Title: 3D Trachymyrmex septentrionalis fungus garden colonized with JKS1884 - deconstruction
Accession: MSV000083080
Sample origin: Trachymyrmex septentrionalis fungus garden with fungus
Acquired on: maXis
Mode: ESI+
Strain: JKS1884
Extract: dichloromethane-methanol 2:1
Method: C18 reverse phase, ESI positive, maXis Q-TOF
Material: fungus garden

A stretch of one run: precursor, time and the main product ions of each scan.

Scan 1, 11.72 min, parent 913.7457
strong (>30%): 783.6120 784.6161 825.6614 826.6649 913.7507
medium (5-30%): 207.0989 240.0591 335.2191 391.2821 449.2867 461.3618 527.3680 534.3849 599.5043 601.5230 629.4390 630.4738 657.4984 669.4551 713.5554 743.6089 781.5814 781.6307 782.6273 785.6176 786.6293 814.6555 827.6509 895.7375 896.7520 897.7388 911.7319
weak (<5%): 578.5255 656.5129 673.5364 797.6511

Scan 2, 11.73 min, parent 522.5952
strong (>30%): 522.5946
medium (5-30%): 268.2991 270.3111 296.3295 356.3875 370.4076 481.2812 520.5810
weak (<5%): 155.1425 157.0099 168.1403 212.2476 215.0773 267.2613 269.3056 271.3221 272.2909 282.3087 286.3185 297.3337 300.3175 328.3580 338.3839 453.1718 506.5589 507.5651

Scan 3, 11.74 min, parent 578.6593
strong (>30%): 300.3247 578.6572
medium (5-30%): 270.3156 295.3041 296.3304 324.3561 326.3736 338.3740 576.6323
weak (<5%): 176.0629 205.0885 239.2382 267.2845 268.2945 269.2993 272.2902 273.3049 275.0795 282.3296 284.3333 298.3452 301.3271 342.3743 344.8970 352.3820 355.2312 368.4010 575.6241 576.4028 576.5516

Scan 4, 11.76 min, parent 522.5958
strong (>30%): 522.5950
medium (5-30%): 268.2996 270.3178 328.3540 370.4050 520.5884
weak (<5%): 117.9616 127.1499 168.1377 181.0863 205.1911 243.2867 263.1496 268.2634 270.2791 282.3180 284.3315 285.3305 296.3265 297.3340 298.3592 301.3312 304.9987 310.3538 356.3855 388.2111 436.4788 471.1400 506.5804 519.8694

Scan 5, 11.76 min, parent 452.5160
strong (>30%): 452.5173
medium (5-30%): 254.2884 284.3301 300.3239 328.3640 366.4062 450.4988
weak (<5%): 172.1688 177.0001 198.2196 284.3053 310.3330 325.3546 338.3731 450.2039

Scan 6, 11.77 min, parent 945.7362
strong (>30%): 240.0609 253.0674 353.1545 377.2631 461.3610 549.3734 945.7391
medium (5-30%): 181.0457 265.1408 281.1376 295.1189 310.1389 337.1660 365.2246 391.2819 449.2871 462.3669 477.3515 478.3592 479.2988 507.3000 518.3530 519.3647 533.3779 550.3813 577.4001 591.4169 631.4891 658.4957 673.5027 703.5128 742.6038 743.6057 773.5882 811.6350 812.6495

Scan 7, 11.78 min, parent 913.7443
strong (>30%): 783.6083 784.6140
medium (5-30%): 207.0993 501.3532 782.5909 785.6168 786.6238 825.6657 826.6644 895.7304 911.7278 913.7546
weak (<5%): 247.1268 335.2154 377.2656 449.2737 461.3512 475.2900 489.3814 502.3508 505.3589 527.3789 528.3755 573.3799 577.5161 601.5306 629.4244 641.4359 658.5176 669.4901 672.5301 687.5021 754.6094 781.5898 827.6708 896.7275

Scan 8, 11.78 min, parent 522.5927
strong (>30%): 522.5920
medium (5-30%): 268.2969 270.3143 296.3260 356.3900 520.5757
weak (<5%): 121.1039 242.2791 244.2598 254.2855 269.3069 271.3238 282.3168 284.3283 299.1252 310.3333 311.2823 328.3484 356.3226 356.3554 369.9902 370.3987

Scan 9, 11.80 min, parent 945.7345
strong (>30%): 181.0472 240.0632 353.1551 377.2646 461.3581 549.3749 945.7331
medium (5-30%): 195.0613 251.1201 253.0663 281.1318 310.1380 319.2224 337.1616 365.2278 391.2827 393.2533 435.2613 449.2893 459.3418 462.3595 465.2815 477.3498 505.3506 507.3288 533.3806 550.3716 591.4109 657.5061 673.5021 703.5081 742.6033 743.6086 773.5793 812.6295 854.6851

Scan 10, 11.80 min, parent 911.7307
strong (>30%): 783.6078 784.6104
medium (5-30%): 501.3460 527.3657 528.3729 573.3668 599.4956 781.5926 782.6027 785.6113 825.6487 911.7269
weak (<5%): 207.0980 253.0716 317.2146 505.3787 545.3812 577.5298 599.3959 600.5048 601.5170 629.4470 631.4381 671.5052 683.4827 697.5076 714.5732 753.5898 780.5911 786.6085 826.6728 895.7347 896.7433 907.6981 908.7301 909.7219

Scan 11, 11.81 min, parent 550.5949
strong (>30%): 296.3299 550.5906
medium (5-30%): 267.2702 268.3004 272.2962 282.3124 284.3260 297.3409 548.6083
weak (<5%): 95.0881 114.0910 225.2230 240.2615 244.0536 252.8161 268.2648 269.2719 270.2810 270.3206 273.2921 283.3171 285.3232 294.3151 296.2819 298.3149 298.3480 299.3438 300.3342 301.3272 310.3449 326.3840 340.3862 356.3904 366.4057 534.5838 544.5470

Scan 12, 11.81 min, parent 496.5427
strong (>30%): 300.3251
medium (5-30%): 282.3172 284.3302 301.3268 302.3222 324.3260 328.3535 494.5253 494.5660
weak (<5%): 146.0746 218.2326 226.2507 231.0551 258.2797 268.2992 296.3189 313.3266 323.3201 338.3890 356.3929 368.3998 424.4629 430.3027 434.2221 476.4983 494.4734

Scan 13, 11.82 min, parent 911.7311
strong (>30%): 783.6115 784.6120
medium (5-30%): 207.0990 501.3507 527.3678 781.6058 785.6218 825.6580 911.7246
weak (<5%): 208.1083 239.2334 253.0699 317.2110 335.2220 405.2971 447.3451 473.3480 505.3409 528.3725 533.3860 545.3608 577.5210 586.3871 599.3964 599.5045 629.4290 713.5799 771.5968 782.5907 782.6198 783.5251 786.6190 826.6545 895.7316 896.7308 909.7045

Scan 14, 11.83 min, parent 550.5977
strong (>30%): 296.3304 550.5995
medium (5-30%): 267.2725 284.3295 297.3313 298.3169 300.3239 534.5927 548.6169
weak (<5%): 135.0021 140.0372 186.1082 240.2687 251.1361 256.3032 268.2243 268.2701 270.3096 272.2955 282.3127 283.3193 284.2984 294.3160 295.2976 298.3481 299.3122 324.3338 326.3545 338.3932 339.3782 340.3873 356.3846 548.5029

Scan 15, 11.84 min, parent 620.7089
strong (>30%): 620.7067
medium (5-30%): 300.3265
weak (<5%): 114.0908 130.1273 229.9187 234.0389 267.2693 282.2775 282.3165 284.3280 300.2873 301.3280 307.2054 312.3623 324.3237 331.9505 338.3853 340.3924 342.3357 354.3743 367.3887 382.4064 393.9618 415.9750 475.9845 477.9823 537.5906 540.0031 558.0042 578.9749 604.6387 604.6870 605.6437 618.3997 618.6003 618.6985

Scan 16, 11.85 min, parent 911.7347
strong (>30%): 783.6120 784.6141
medium (5-30%): 207.1022 501.3540 527.3780 528.3670 599.4979 785.6185 825.6664 911.7358
weak (<5%): 95.0875 317.2031 405.2965 449.2899 477.3233 491.3354 574.3781 577.5148 578.5244 599.3746 601.5203 629.4236 629.4724 630.4449 658.5134 683.4948 713.5679 739.5454 740.5914 781.6100 782.5951 782.6310 786.6222 826.6542 895.7114 896.7422

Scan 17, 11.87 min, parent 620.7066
strong (>30%): 620.7062
medium (5-30%): 300.3222
weak (<5%): 101.0620 109.1008 111.0692 115.0927 131.1125 190.0283 242.9319 264.2792 282.2747 282.3163 284.3274 290.9268 301.3219 312.3648 323.3464 324.3751 326.3760 338.3414 338.3798 340.3980 342.3919 369.2956 393.9686 435.9622 477.9702 496.0001 536.6172 540.0147 558.0042 558.0459 604.6379 618.6095 618.6865

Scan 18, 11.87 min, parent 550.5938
strong (>30%): 296.3292 550.5950
medium (5-30%): 267.2668 300.3229 356.3915 548.6124
weak (<5%): 95.0875 132.0883 141.1281 267.2053 268.2769 269.2694 272.2882 282.3145 284.2911 284.3307 297.3285 298.3109 301.3211 310.3404 311.3482 326.3713 339.3840 340.4030 352.3984 365.3471 394.4478 422.4279 465.8589 534.5914 535.5982 548.4748 548.5612

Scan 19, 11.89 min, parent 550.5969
strong (>30%): 296.3293 550.5933
medium (5-30%): 267.2658 284.3359 298.3066 300.3252 338.3783 548.5839
weak (<5%): 125.9868 155.1817 190.0007 193.0951 224.2444 254.2894 257.3131 267.2212 268.2672 272.2918 273.2890 282.3125 283.3149 284.3016 285.3349 297.3271 298.3535 301.3361 310.3450 350.0392 356.3904 437.1911 482.4430 511.4969 534.5942 535.6042 547.5422 547.6147

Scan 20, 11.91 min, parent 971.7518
strong (>30%): 669.4692 687.4848 688.4892 689.4898 841.6171 842.6212 971.7505
medium (5-30%): 195.0662 207.0997 305.1361 324.1572 335.2147 405.2205 406.2211 419.2753 476.3137 487.3732 503.3651 517.3446 527.3676 559.3979 586.3818 587.3893 601.4128 603.3812 613.4063 615.3904 657.5058 670.4772 671.4625 699.4832 768.6288 823.6024 824.6384 843.6183 883.6796

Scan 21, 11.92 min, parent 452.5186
strong (>30%): 452.5172
medium (5-30%): 300.3236 328.3454 450.5060
weak (<5%): 99.0782 170.1857 172.2009 198.2077 271.3216 272.2909 282.3141 284.3279 310.3343 326.3734 366.4169 367.4508 450.1988

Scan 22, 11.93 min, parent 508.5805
strong (>30%): 508.5806
medium (5-30%): 356.3888
weak (<5%): 256.3003 284.3295 338.3755 340.3905 357.3893

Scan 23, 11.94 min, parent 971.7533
strong (>30%): 527.3721 687.4821 688.4924 841.6204 842.6195 971.7541
medium (5-30%): 207.0987 251.1266 319.2207 363.1775 387.2149 403.2839 431.2715 433.2240 462.2896 487.3751 503.3752 517.3493 528.3790 558.3951 559.3800 586.3802 587.3956 600.3937 603.3860 613.3911 639.4889 669.4747 670.4729 689.4890 699.5093 700.5021 768.6162 799.6136 823.6069 843.6111

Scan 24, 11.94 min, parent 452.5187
strong (>30%): 452.5183
medium (5-30%): 300.3235 328.3504 366.4084 450.5050
weak (<5%): 114.1266 133.9754 187.0366 200.2399 282.3110 284.2970 284.3312 285.3293 287.0719 298.3591 301.3261 335.2204 338.3721 342.9200 368.4276 380.4236 384.4157 407.1953 433.1952 450.4649

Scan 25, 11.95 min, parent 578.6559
strong (>30%): 300.3259 578.6551
medium (5-30%): 268.2925 296.3312 324.3652 338.3755 576.6417
weak (<5%): 119.0625 121.1058 132.1438 195.0618 239.2357 256.2592 256.3006 267.2733 269.3173 270.3040 271.3173 278.2904 282.3066 285.3318 298.3473 301.3308 310.3013 314.3019 325.3500 326.3482 326.3721 338.3185 342.3638 352.3755 384.4270 568.7795

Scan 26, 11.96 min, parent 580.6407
strong (>30%): 300.3261 578.6542 580.6382
medium (5-30%): 268.2989 284.3320 296.3310 301.3329 323.3296 324.3582 338.3768 562.6298 577.6520 578.5748
weak (<5%): 223.0917 239.2386 254.2809 267.2729 271.3213 295.2956 300.2575 312.3104 325.3205 326.3407 328.3597 339.3727 340.3935 341.4060 352.3864 370.3627 384.4159 385.4316 408.2048 507.4546 561.6255 562.5970 578.4047

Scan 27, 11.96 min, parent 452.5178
strong (>30%): 300.3251 452.5137
medium (5-30%): 284.3249 450.5063
weak (<5%): 139.1464 153.0534 170.1923 198.2225 200.2409 223.1160 227.2613 240.2784 282.3112 285.3390 301.3348 312.3526 328.3513 338.3748 384.4114 450.4636

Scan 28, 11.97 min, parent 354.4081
strong (>30%): 354.4075
medium (5-30%): 149.1022 205.1219 217.0847 250.9289 262.0926 310.3806

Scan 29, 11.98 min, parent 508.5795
strong (>30%): 508.5796
medium (5-30%): 356.3874
weak (<5%): 256.2999 257.3023 284.3286 338.3757 357.3896

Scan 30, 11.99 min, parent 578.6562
strong (>30%): 300.3242 578.6572
medium (5-30%): 239.2380 268.2974 270.3128 326.3780 576.6445
weak (<5%): 109.1013 110.1079 169.1889 240.2309 254.2834 256.2964 267.2675 282.3015 282.3228 284.3408 295.2991 296.3403 297.3412 301.3264 312.2740 312.3655 324.3650 328.3539 338.3844 341.3958 352.3975 356.3962 384.3699 384.4306 394.4089 406.2642 440.9022 562.6257 576.4578
